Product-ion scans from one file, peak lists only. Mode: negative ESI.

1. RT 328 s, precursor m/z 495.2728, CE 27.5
152.996	100
284.267	71

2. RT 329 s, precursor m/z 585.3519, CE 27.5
61.988	100

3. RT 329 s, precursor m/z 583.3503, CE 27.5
59.985	100
61.988	91
78.959	51
152.996	25
96.970	22
283.265	18

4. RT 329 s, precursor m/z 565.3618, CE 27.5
283.264	100
61.988	39
101.024	15

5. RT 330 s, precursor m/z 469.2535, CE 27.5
152.996	100
78.959	68
96.970	19
111.957	16

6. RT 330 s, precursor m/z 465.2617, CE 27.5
96.960	100
152.996	27
78.959	7
283.264	6
68.923	5

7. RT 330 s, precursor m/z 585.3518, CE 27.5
61.988	100

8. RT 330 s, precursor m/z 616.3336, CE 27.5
61.988	100
179.011	5

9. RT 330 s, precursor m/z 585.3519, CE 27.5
61.988	100

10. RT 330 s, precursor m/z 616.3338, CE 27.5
61.988	100
179.011	5
68.998	4

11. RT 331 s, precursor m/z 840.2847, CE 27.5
146.966	100
61.988	44

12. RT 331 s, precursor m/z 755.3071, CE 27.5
146.966	100
61.988	89

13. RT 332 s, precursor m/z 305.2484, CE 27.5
305.248	100
220.984	61
68.853	21
68.866	20
104.996	19

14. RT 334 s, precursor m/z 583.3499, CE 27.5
61.988	100
59.985	71
78.959	45
152.995	19

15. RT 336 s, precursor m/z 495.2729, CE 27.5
152.996	100
78.959	67

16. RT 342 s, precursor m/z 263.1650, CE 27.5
170.987	100

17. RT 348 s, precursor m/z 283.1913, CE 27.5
283.192	100
265.181	34
68.851	22

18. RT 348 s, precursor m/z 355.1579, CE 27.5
355.158	100
116.929	99
99.926	54
115.921	32

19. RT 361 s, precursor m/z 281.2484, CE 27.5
281.248	100
68.868	1
69.077	1

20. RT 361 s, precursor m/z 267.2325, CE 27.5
85.004	100
198.904	39
61.988	28
106.919	17
152.911	12

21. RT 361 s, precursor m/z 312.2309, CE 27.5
295.227	100
279.231	50
251.238	47
195.139	46

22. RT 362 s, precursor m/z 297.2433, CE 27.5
297.243	100
251.239	18

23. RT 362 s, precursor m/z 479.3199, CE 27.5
283.264	100
152.996	45
479.321	34

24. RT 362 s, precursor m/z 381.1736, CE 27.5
116.929	100
381.174	91
99.926	55
115.921	42
68.882	18

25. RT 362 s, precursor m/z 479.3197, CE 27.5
283.264	100
152.996	45

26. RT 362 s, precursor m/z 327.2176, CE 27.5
327.217	100

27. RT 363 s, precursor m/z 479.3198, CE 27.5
283.264	100
152.996	37
479.319	37

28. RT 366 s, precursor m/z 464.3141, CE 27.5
68.834	100
464.313	98
284.266	92
78.959	84

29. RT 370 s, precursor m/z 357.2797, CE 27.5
357.279	100

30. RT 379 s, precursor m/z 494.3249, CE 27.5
297.280	100
98.336	41

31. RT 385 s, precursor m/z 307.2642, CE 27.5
307.264	100
98.336	13

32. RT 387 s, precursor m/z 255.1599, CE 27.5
237.150	100
255.160	34

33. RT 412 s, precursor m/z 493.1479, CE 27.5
101.024	100
141.056	34

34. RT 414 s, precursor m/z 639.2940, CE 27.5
101.024	100
69.007	33

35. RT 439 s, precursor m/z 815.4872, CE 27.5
69.136	100

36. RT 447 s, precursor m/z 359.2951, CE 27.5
359.295	100
199.851	53

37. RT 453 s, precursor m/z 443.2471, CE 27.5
359.153	100
427.216	37

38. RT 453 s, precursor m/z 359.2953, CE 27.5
359.296	100
222.982	35
199.851	33

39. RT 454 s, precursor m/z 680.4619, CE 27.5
61.988	100
141.056	28
68.924	18
68.968	16

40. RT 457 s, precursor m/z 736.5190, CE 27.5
69.118	100
